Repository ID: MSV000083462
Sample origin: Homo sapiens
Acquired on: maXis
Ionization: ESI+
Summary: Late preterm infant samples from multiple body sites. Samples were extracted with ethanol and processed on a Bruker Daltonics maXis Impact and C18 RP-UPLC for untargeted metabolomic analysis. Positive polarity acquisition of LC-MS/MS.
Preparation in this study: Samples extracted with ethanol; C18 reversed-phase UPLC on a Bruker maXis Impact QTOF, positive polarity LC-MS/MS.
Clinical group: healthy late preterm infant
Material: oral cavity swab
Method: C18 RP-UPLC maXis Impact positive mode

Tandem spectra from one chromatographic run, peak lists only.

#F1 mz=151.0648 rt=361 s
1. 77.040 27
2. 78.043 3
3. 95.050 32
4. 96.053 4
5. 105.035 100
6. 106.039 16
7. 149.060 17

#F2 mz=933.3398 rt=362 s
1. 469.046 8
2. 619.223 100
3. 620.226 35
4. 621.225 11
5. 622.226 2
6. 637.234 10
7. 638.237 4

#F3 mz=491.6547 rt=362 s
1. 105.034 44
2. 149.060 67
3. 150.063 7
4. 179.002 5
5. 197.012 8
6. 215.022 11
7. 267.053 7
8. 285.064 9
9. 334.096 100
10. 335.099 12
11. 371.079 14
12. 389.090 10
13. 475.105 32
14. 476.109 9

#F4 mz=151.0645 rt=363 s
1. 77.040 25
2. 78.043 3
3. 95.050 31
4. 96.053 3
5. 105.035 100
6. 106.038 15
7. 149.060 17

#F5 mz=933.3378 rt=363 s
1. 469.047 8
2. 619.224 100
3. 620.227 36
4. 621.226 11
5. 622.229 2
6. 637.234 10
7. 638.238 3

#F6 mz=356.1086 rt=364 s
1. 95.050 3
2. 105.034 47
3. 106.038 3
4. 119.049 12
5. 149.060 100
6. 150.063 4
7. 160.992 2
8. 179.002 5
9. 197.012 9
10. 215.022 12
11. 267.053 3
12. 285.065 5
13. 311.078 6

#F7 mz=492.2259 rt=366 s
1. 105.034 48
2. 149.059 69
3. 184.074 8
4. 215.022 12
5. 267.055 8
6. 285.064 10
7. 326.165 14
8. 334.096 100
9. 335.167 11
10. 355.216 19
11. 371.079 13
12. 373.225 33
13. 389.088 9
14. 475.104 26

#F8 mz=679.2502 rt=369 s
1. 337.103 52
2. 338.106 12
3. 365.135 100
4. 366.138 23
5. 367.144 3
6. 367.210 4
7. 677.439 3

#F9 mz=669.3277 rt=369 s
1. 231.091 8
2. 247.083 10
3. 337.102 18
4. 353.077 8
5. 353.198 19
6. 355.214 12
7. 371.209 60
8. 372.215 14
9. 373.225 100
10. 374.230 19
11. 389.220 19
12. 391.236 23
13. 667.302 13
14. 669.326 20

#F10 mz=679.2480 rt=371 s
1. 233.077 5
2. 247.084 3
3. 271.073 4
4. 337.104 54
5. 337.236 4
6. 338.107 8
7. 353.096 6
8. 365.135 100
9. 365.229 4
10. 366.138 28
11. 367.137 3
12. 371.209 3
13. 387.072 5
14. 405.084 4

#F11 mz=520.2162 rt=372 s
1. 86.097 3
2. 99.044 2
3. 105.034 7
4. 125.000 4
5. 149.059 74
6. 150.063 6
7. 184.073 100
8. 185.076 6
9. 193.085 6
10. 337.126 3
11. 337.271 3
12. 517.311 2

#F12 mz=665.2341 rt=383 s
1. 335.218 2
2. 337.103 81
3. 338.106 15
4. 351.119 100
5. 352.123 24
6. 353.129 4
7. 371.208 6
8. 389.220 2
9. 663.420 3

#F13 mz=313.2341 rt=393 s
1. 105.034 32
2. 125.060 2
3. 149.060 100
4. 150.063 5
5. 313.235 17

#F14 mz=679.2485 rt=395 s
1. 337.103 100
2. 337.233 2
3. 338.106 20
4. 339.110 3
5. 365.135 66
6. 366.137 13
7. 367.141 2

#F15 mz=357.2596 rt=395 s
1. 105.034 51
2. 106.037 3
3. 149.059 1
4. 163.075 55
5. 164.078 3
6. 215.020 1
7. 355.280 2
8. 357.260 100

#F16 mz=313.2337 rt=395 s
1. 105.034 34
2. 106.037 2
3. 149.059 100
4. 150.063 5
5. 313.234 11

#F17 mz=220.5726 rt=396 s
1. 77.040 13
2. 95.049 12
3. 105.034 100
4. 106.038 11
5. 117.001 8
6. 150.984 11
7. 160.990 23
8. 168.993 8
9. 179.000 38
10. 197.011 86
11. 198.014 7
12. 212.983 5
13. 215.022 96
14. 216.022 8

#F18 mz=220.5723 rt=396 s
1. 77.040 12
2. 95.050 19
3. 105.035 100
4. 106.039 5
5. 117.001 5
6. 119.086 4
7. 150.984 24
8. 160.992 12
9. 168.995 10
10. 179.001 38
11. 197.011 66
12. 199.046 4
13. 215.021 79
14. 216.027 9

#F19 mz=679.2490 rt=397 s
1. 335.216 2
2. 337.103 100
3. 338.107 20
4. 339.109 2
5. 365.135 61
6. 366.138 14

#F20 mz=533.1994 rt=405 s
1. 105.034 89
2. 163.075 100
3. 164.078 11
4. 197.012 9
5. 215.022 12
6. 301.108 26
7. 362.127 77
8. 381.100 12
9. 399.110 43
10. 400.112 10
11. 503.136 79
12. 504.139 26
13. 521.146 29
14. 522.150 9

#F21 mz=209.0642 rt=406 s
1. 77.041 17
2. 95.049 14
3. 105.034 100
4. 106.038 8
5. 117.000 7
6. 149.059 19
7. 160.988 6
8. 179.001 37
9. 183.034 6
10. 189.042 6
11. 197.012 54
12. 198.016 5

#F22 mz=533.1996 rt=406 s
1. 105.034 89
2. 163.075 100
3. 164.078 12
4. 197.011 8
5. 215.022 13
6. 301.109 26
7. 362.127 70
8. 381.100 15
9. 399.110 53
10. 400.114 11
11. 503.137 77
12. 504.140 25
13. 521.147 26
14. 522.150 9

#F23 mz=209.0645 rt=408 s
1. 95.050 11
2. 105.034 100
3. 106.036 9
4. 128.987 5
5. 149.058 13
6. 160.991 17
7. 179.002 33
8. 197.012 57

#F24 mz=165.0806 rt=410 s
1. 77.040 23
2. 78.043 2
3. 95.049 32
4. 96.052 3
5. 105.035 100
6. 106.038 13

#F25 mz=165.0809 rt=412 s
1. 77.040 27
2. 78.043 3
3. 95.049 33
4. 96.052 5
5. 105.035 100
6. 106.038 12

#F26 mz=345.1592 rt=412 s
1. 105.034 100
2. 106.037 8
3. 163.075 94
4. 164.078 11

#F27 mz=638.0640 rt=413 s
1. 89.061 25
2. 121.065 11
3. 133.086 36
4. 144.078 10
5. 166.091 12
6. 177.113 22
7. 247.206 17
8. 291.232 10
9. 319.195 15
10. 337.205 100
11. 338.208 20
12. 355.216 38
13. 407.203 11
14. 451.230 12

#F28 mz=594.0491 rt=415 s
1. 89.063 83
2. 102.071 26
3. 121.068 48
4. 133.089 100
5. 144.081 47
6. 147.084 20
7. 165.095 19
8. 166.095 29
9. 177.117 64
10. 247.211 55
11. 291.238 32
12. 407.213 38
13. 451.239 48
14. 495.268 29

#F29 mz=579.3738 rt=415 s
1. 89.063 69
2. 121.067 38
3. 124.083 15
4. 133.089 100
5. 144.080 34
6. 147.085 20
7. 165.095 17
8. 166.094 21
9. 177.117 54
10. 247.211 47
11. 291.240 34
12. 407.214 32
13. 451.240 36
14. 495.266 28

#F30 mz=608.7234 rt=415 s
1. 89.062 18
2. 121.068 10
3. 133.089 26
4. 144.080 9
5. 166.094 8
6. 177.117 14
7. 242.292 5
8. 247.209 12
9. 291.239 6
10. 407.211 8
11. 451.240 13
12. 495.268 7
13. 605.436 100
14. 606.442 48

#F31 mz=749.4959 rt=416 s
1. 89.064 50
2. 121.071 23
3. 133.092 100
4. 144.084 28
5. 165.099 20
6. 166.098 25
7. 177.120 53
8. 247.216 59
9. 291.244 53
10. 407.221 18
11. 451.250 21
12. 746.472 51
13. 746.979 48
14. 747.478 26

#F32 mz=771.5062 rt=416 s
1. 89.064 9
2. 121.070 4
3. 133.092 17
4. 144.084 6
5. 166.098 5
6. 177.120 9
7. 247.216 11
8. 291.244 9
9. 407.222 4
10. 451.250 4
11. 768.489 10
12. 768.994 11
13. 769.497 6
14. 771.496 100

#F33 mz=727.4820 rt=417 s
1. 89.064 48
2. 121.071 28
3. 124.087 20
4. 133.092 100
5. 144.084 21
6. 165.099 18
7. 166.098 23
8. 177.120 48
9. 247.216 54
10. 291.245 45
11. 451.249 19
12. 724.460 62
13. 724.963 52
14. 725.466 27

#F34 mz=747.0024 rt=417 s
1. 89.065 47
2. 121.070 25
3. 133.092 100
4. 144.084 28
5. 147.087 16
6. 165.099 18
7. 166.098 25
8. 177.120 56
9. 188.112 17
10. 221.148 17
11. 247.216 64
12. 291.245 57
13. 407.221 19
14. 451.250 22

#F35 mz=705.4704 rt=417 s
1. 89.065 56
2. 121.071 33
3. 133.093 100
4. 144.085 25
5. 166.100 22
6. 177.122 50
7. 247.218 66
8. 291.247 44
9. 365.154 22
10. 407.224 20
11. 451.252 21
12. 702.450 81
13. 702.953 63
14. 703.455 30

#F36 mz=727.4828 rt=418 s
1. 89.065 8
2. 121.071 4
3. 133.093 14
4. 144.085 4
5. 165.099 3
6. 166.100 4
7. 177.121 7
8. 247.218 8
9. 291.247 7
10. 451.254 4
11. 724.465 11
12. 724.968 9
13. 725.469 5
14. 727.474 100

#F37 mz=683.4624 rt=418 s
1. 89.065 49
2. 121.072 29
3. 124.087 18
4. 133.093 100
5. 144.085 22
6. 165.100 22
7. 166.100 17
8. 177.122 47
9. 247.218 59
10. 291.247 42
11. 451.253 20
12. 680.436 98
13. 680.938 64
14. 681.440 31

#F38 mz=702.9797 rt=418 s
1. 89.065 53
2. 121.072 25
3. 133.093 100
4. 144.085 29
5. 147.088 15
6. 165.099 17
7. 166.099 24
8. 177.122 45
9. 221.150 15
10. 247.218 66
11. 291.247 50
12. 407.224 19
13. 451.254 25
14. 495.281 14

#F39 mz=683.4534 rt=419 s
1. 89.065 7
2. 121.071 4
3. 133.093 12
4. 144.085 4
5. 166.100 3
6. 177.122 6
7. 247.219 8
8. 291.248 5
9. 407.226 3
10. 451.254 3
11. 680.438 13
12. 680.939 10
13. 681.442 5
14. 683.447 100

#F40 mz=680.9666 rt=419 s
1. 89.065 55
2. 121.072 30
3. 133.094 100
4. 144.085 31
5. 147.089 18
6. 166.099 27
7. 177.122 49
8. 247.219 62
9. 291.248 46
10. 337.122 20
11. 365.156 49
12. 407.227 21
13. 451.255 24
14. 495.283 18

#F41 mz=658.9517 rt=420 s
1. 89.065 53
2. 121.072 33
3. 124.088 14
4. 133.093 100
5. 144.085 34
6. 147.088 21
7. 165.101 20
8. 166.101 20
9. 177.122 51
10. 247.219 67
11. 291.247 48
12. 407.226 21
13. 451.255 26
14. 495.283 17

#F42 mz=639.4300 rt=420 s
1. 89.065 37
2. 121.072 27
3. 133.093 64
4. 144.085 18
5. 165.101 13
6. 166.100 13
7. 177.122 38
8. 247.219 43
9. 291.247 26
10. 407.224 19
11. 451.253 17
12. 636.409 100
13. 636.910 65
14. 637.412 33

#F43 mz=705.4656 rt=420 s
1. 89.065 7
2. 121.072 4
3. 133.093 12
4. 144.085 4
5. 177.122 6
6. 247.220 8
7. 291.248 5
8. 365.155 5
9. 407.227 3
10. 451.254 3
11. 702.452 10
12. 702.954 8
13. 703.459 4
14. 705.460 100

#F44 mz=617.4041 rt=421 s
1. 89.065 6
2. 121.071 5
3. 133.093 9
4. 144.084 3
5. 165.099 2
6. 177.121 5
7. 247.218 7
8. 291.247 4
9. 407.224 3
10. 451.251 3
11. 614.392 17
12. 614.894 11
13. 615.391 5
14. 617.401 100

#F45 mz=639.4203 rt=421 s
1. 89.065 6
2. 121.071 4
3. 133.093 10
4. 144.085 3
5. 165.100 2
6. 166.099 2
7. 177.121 5
8. 247.218 6
9. 291.246 4
10. 451.250 3
11. 636.406 14
12. 636.908 11
13. 637.410 5
14. 639.415 100

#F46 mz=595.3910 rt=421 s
1. 89.065 6
2. 121.071 5
3. 133.093 9
4. 144.085 3
5. 177.121 4
6. 247.217 6
7. 291.245 3
8. 407.225 3
9. 451.252 3
10. 495.280 2
11. 592.377 17
12. 592.879 11
13. 593.380 6
14. 595.386 100

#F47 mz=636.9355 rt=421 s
1. 89.065 54
2. 121.071 39
3. 133.093 100
4. 144.084 35
5. 147.088 19
6. 165.098 22
7. 166.099 25
8. 177.121 48
9. 247.218 77
10. 291.246 34
11. 337.120 61
12. 407.223 20
13. 451.252 21
14. 633.450 25

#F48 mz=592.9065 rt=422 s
1. 89.065 56
2. 102.074 15
3. 121.071 55
4. 133.093 100
5. 144.085 31
6. 147.088 23
7. 165.100 30
8. 166.100 20
9. 177.121 43
10. 247.218 69
11. 291.246 36
12. 407.223 23
13. 451.253 29
14. 495.279 24

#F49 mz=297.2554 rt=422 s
1. 67.059 7
2. 81.074 26
3. 93.075 9
4. 95.091 37
5. 107.091 10
6. 109.107 20
7. 121.107 7
8. 127.118 6
9. 135.123 11
10. 149.139 6
11. 155.151 23
12. 169.130 100
13. 170.133 8
14. 279.245 7

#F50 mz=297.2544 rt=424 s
1. 67.058 13
2. 81.074 35
3. 93.074 10
4. 95.090 57
5. 107.089 11
6. 109.106 26
7. 121.106 11
8. 135.123 18
9. 155.151 19
10. 169.129 72
11. 169.166 33
12. 183.146 100
13. 184.150 12
14. 251.247 19

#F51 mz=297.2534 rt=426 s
1. 79.059 6
2. 81.074 16
3. 93.074 9
4. 95.090 33
5. 107.090 8
6. 109.106 17
7. 121.106 9
8. 135.122 12
9. 153.133 16
10. 169.128 6
11. 169.165 30
12. 183.145 100
13. 184.148 11
14. 251.246 14

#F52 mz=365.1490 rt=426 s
1. 135.121 5
2. 243.106 10
3. 365.150 100

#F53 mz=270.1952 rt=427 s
1. 144.086 19
2. 156.085 7
3. 161.069 4
4. 172.118 33
5. 173.125 5
6. 181.047 4
7. 184.120 8
8. 186.134 17
9. 207.066 3
10. 212.149 18
11. 214.126 4
12. 214.167 100
13. 215.169 11
14. 270.192 5

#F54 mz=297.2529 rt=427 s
1. 79.058 16
2. 81.074 28
3. 83.090 22
4. 93.074 29
5. 95.089 44
6. 97.069 18
7. 107.090 32
8. 109.105 26
9. 121.106 30
10. 135.122 48
11. 153.133 100
12. 169.166 31
13. 183.144 86
14. 251.245 22

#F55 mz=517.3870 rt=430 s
1. 89.065 4
2. 102.073 1
3. 121.070 1
4. 133.092 8
5. 144.082 2
6. 166.096 2
7. 177.118 4
8. 221.147 1
9. 251.090 2
10. 449.181 1
11. 463.318 1
12. 515.323 2
13. 515.386 5
14. 517.390 100

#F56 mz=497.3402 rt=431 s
1. 85.105 3
2. 87.048 2
3. 89.064 6
4. 133.090 7
5. 144.084 2
6. 177.121 3
7. 207.062 2
8. 241.226 4
9. 433.209 2
10. 494.334 19
11. 494.832 16
12. 495.336 7
13. 495.837 2
14. 497.339 100

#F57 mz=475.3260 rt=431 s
1. 89.064 7
2. 133.091 7
3. 177.120 4
4. 251.090 3
5. 472.317 33
6. 472.818 22
7. 473.363 96
8. 475.326 100

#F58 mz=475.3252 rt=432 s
1. 71.091 3
2. 85.106 3
3. 89.064 9
4. 133.091 11
5. 144.085 3
6. 177.120 4
7. 251.091 3
8. 277.107 2
9. 450.310 2
10. 472.315 39
11. 472.816 26
12. 473.363 76
13. 473.816 2
14. 475.324 100

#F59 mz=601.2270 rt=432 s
1. 89.064 3
2. 133.091 3
3. 177.118 2
4. 233.087 17
5. 234.089 1
6. 261.121 1
7. 365.149 1
8. 381.108 24
9. 382.111 5
10. 383.117 1
11. 479.186 8
12. 480.191 3
13. 599.378 3
14. 601.226 100

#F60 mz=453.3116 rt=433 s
1. 89.064 15
2. 109.107 3
3. 133.092 15
4. 177.119 4
5. 207.060 5
6. 241.226 5
7. 251.086 6
8. 428.288 6
9. 428.787 4
10. 450.300 64
11. 450.803 40
12. 451.305 16
13. 451.809 3
14. 453.310 100

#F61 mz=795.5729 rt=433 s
1. 133.091 1
2. 793.561 2
3. 795.573 100

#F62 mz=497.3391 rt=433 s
1. 85.105 2
2. 89.064 5
3. 133.091 7
4. 177.119 3
5. 233.079 1
6. 241.230 2
7. 251.088 2
8. 277.107 2
9. 419.242 1
10. 472.319 1
11. 494.330 18
12. 494.832 15
13. 495.329 8
14. 497.339 100

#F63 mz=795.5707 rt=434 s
1. 89.063 1
2. 133.090 1
3. 792.620 1
4. 793.555 1
5. 795.571 100

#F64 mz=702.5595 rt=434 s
1. 85.104 8
2. 89.063 36
3. 113.136 9
4. 133.091 100
5. 134.095 8
6. 177.118 57
7. 221.146 15
8. 265.174 8
9. 271.271 6
10. 315.300 7
11. 503.324 10
12. 685.534 27
13. 686.535 10
14. 702.561 49

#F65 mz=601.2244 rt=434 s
1. 89.063 4
2. 133.091 6
3. 163.081 1
4. 177.118 2
5. 233.086 20
6. 234.091 2
7. 261.118 2
8. 365.148 1
9. 381.108 25
10. 382.112 4
11. 479.184 12
12. 480.188 4
13. 599.381 2
14. 601.225 100

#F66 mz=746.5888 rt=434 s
1. 85.105 12
2. 89.063 44
3. 99.122 8
4. 113.137 8
5. 117.095 7
6. 133.091 100
7. 134.095 7
8. 177.118 59
9. 221.146 18
10. 271.272 10
11. 315.300 9
12. 729.563 28
13. 730.568 13
14. 746.588 71

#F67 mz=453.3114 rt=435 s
1. 89.065 12
2. 102.073 4
3. 133.090 15
4. 177.117 6
5. 207.061 6
6. 251.087 8
7. 277.109 6
8. 321.132 3
9. 428.288 7
10. 450.300 65
11. 450.803 47
12. 451.306 15
13. 451.806 4
14. 453.310 100

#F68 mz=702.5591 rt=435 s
1. 85.105 12
2. 89.064 53
3. 113.137 8
4. 127.153 7
5. 133.091 100
6. 134.094 7
7. 177.118 53
8. 221.146 13
9. 315.300 7
10. 365.147 11
11. 503.321 8
12. 685.528 25
13. 686.536 11
14. 702.559 45

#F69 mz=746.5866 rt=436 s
1. 85.105 9
2. 89.064 42
3. 113.137 9
4. 117.095 9
5. 127.153 9
6. 133.091 100
7. 134.094 7
8. 177.118 53
9. 221.146 19
10. 265.173 7
11. 315.300 10
12. 729.559 24
13. 730.562 12
14. 746.589 58

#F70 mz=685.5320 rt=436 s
1. 85.104 12
2. 89.064 65
3. 99.121 7
4. 111.121 6
5. 113.137 9
6. 117.095 11
7. 127.152 9
8. 131.075 6
9. 133.090 100
10. 134.093 9
11. 175.102 8
12. 177.118 44
13. 221.146 11
14. 683.458 18

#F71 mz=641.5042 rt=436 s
1. 71.088 6
2. 85.105 13
3. 87.048 8
4. 89.064 66
5. 90.067 5
6. 99.121 7
7. 113.138 5
8. 117.095 8
9. 127.152 8
10. 133.091 100
11. 134.095 10
12. 177.118 47
13. 221.146 10
14. 639.429 20

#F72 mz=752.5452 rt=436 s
1. 749.526 1
2. 752.546 100

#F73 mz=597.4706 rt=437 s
1. 71.089 8
2. 85.104 17
3. 89.063 61
4. 99.119 6
5. 113.136 6
6. 127.151 6
7. 133.089 100
8. 134.093 6
9. 177.117 38
10. 221.145 5
11. 233.083 9
12. 381.101 6
13. 415.262 7
14. 595.396 15

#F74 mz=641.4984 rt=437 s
1. 71.089 4
2. 85.104 14
3. 89.063 58
4. 113.135 5
5. 117.094 6
6. 133.089 100
7. 134.092 8
8. 177.117 46
9. 221.144 8
10. 315.298 5
11. 340.228 4
12. 362.241 6
13. 384.253 5
14. 639.422 8

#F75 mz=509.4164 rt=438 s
1. 71.089 11
2. 83.087 4
3. 85.104 26
4. 89.063 66
5. 90.068 5
6. 133.089 100
7. 134.093 11
8. 177.116 41
9. 195.129 6
10. 221.145 5
11. 283.181 7
12. 327.208 10
13. 333.197 5
14. 507.339 54

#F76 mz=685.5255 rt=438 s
1. 71.090 6
2. 85.104 17
3. 87.048 7
4. 89.063 60
5. 113.134 6
6. 117.094 6
7. 127.151 6
8. 133.089 100
9. 134.092 7
10. 177.116 47
11. 183.215 6
12. 221.144 9
13. 271.269 6
14. 683.456 7

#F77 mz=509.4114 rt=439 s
1. 71.088 17
2. 85.103 22
3. 89.061 85
4. 111.120 6
5. 113.133 7
6. 133.088 100
7. 134.091 9
8. 177.114 39
9. 221.140 7
10. 318.211 6
11. 327.205 11
12. 333.195 6
13. 340.226 5
14. 507.336 31

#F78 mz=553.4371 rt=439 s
1. 71.089 6
2. 85.103 16
3. 89.062 66
4. 99.118 6
5. 117.093 5
6. 127.151 5
7. 133.088 100
8. 134.093 7
9. 144.079 5
10. 177.115 40
11. 221.142 7
12. 318.208 7
13. 384.251 6
14. 551.359 12

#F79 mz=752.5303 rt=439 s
1. 751.527 100
2. 752.531 40

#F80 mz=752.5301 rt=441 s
1. 751.527 100
2. 752.531 38

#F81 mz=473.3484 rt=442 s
1. 89.062 3
2. 102.069 1
3. 124.083 1
4. 133.089 2
5. 177.114 1
6. 233.072 1
7. 251.083 1
8. 277.096 1
9. 318.210 1
10. 450.290 1
11. 473.351 100

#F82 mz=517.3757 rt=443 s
1. 85.103 1
2. 89.062 2
3. 102.070 1
4. 125.096 1
5. 133.089 3
6. 166.092 1
7. 177.116 1
8. 362.243 1
9. 362.744 1
10. 494.330 1
11. 494.818 1
12. 514.433 1
13. 515.359 2
14. 517.378 100

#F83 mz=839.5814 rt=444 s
1. 89.062 1
2. 133.087 2
3. 177.114 1
4. 835.638 1
5. 836.635 1
6. 839.582 100

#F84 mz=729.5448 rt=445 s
1. 85.104 13
2. 87.046 8
3. 89.062 68
4. 113.135 6
5. 117.094 6
6. 127.151 8
7. 133.088 100
8. 134.091 8
9. 177.115 48
10. 183.213 20
11. 221.141 9
12. 271.267 8
13. 315.296 6
14. 729.545 6

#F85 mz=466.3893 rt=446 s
1. 71.088 13
2. 85.102 24
3. 89.062 86
4. 133.088 100
5. 151.097 5
6. 177.115 26
7. 195.126 7
8. 230.156 8
9. 239.153 9
10. 283.176 20
11. 296.196 4
12. 318.209 8
13. 318.711 6
14. 377.225 4

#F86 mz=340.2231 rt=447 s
1. 105.036 22
2. 161.067 10
3. 163.030 9
4. 163.078 22
5. 183.080 8
6. 207.057 18
7. 227.108 8
8. 233.073 15
9. 249.122 9
10. 251.083 27
11. 277.099 23
12. 318.211 13
13. 321.126 12
14. 340.223 100

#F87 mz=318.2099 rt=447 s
1. 105.035 10
2. 149.062 22
3. 150.065 17
4. 161.067 15
5. 163.029 16
6. 181.041 11
7. 183.081 16
8. 205.094 11
9. 207.057 29
10. 233.073 20
11. 251.083 38
12. 277.099 29
13. 296.196 14
14. 318.210 100

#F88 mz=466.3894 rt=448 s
1. 71.087 9
2. 85.105 28
3. 89.062 100
4. 133.088 88
5. 134.091 11
6. 177.114 31
7. 180.992 21
8. 239.149 10
9. 252.171 10
10. 283.179 16
11. 296.199 9
12. 333.194 16
13. 377.219 9
14. 403.328 13

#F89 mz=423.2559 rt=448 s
1. 134.986 11
2. 152.997 40
3. 162.981 33
4. 180.992 100
5. 181.995 5
6. 199.003 15
7. 237.055 5

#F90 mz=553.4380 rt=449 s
1. 71.087 7
2. 85.104 17
3. 89.062 74
4. 117.094 7
5. 127.150 7
6. 133.088 100
7. 177.115 39
8. 183.214 11
9. 318.210 6
10. 327.207 6
11. 340.224 52
12. 340.726 21
13. 341.227 6
14. 371.233 8

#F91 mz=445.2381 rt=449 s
1. 179.070 4
2. 259.038 4
3. 315.101 4
4. 333.111 3
5. 389.175 7
6. 443.340 100
7. 445.238 15
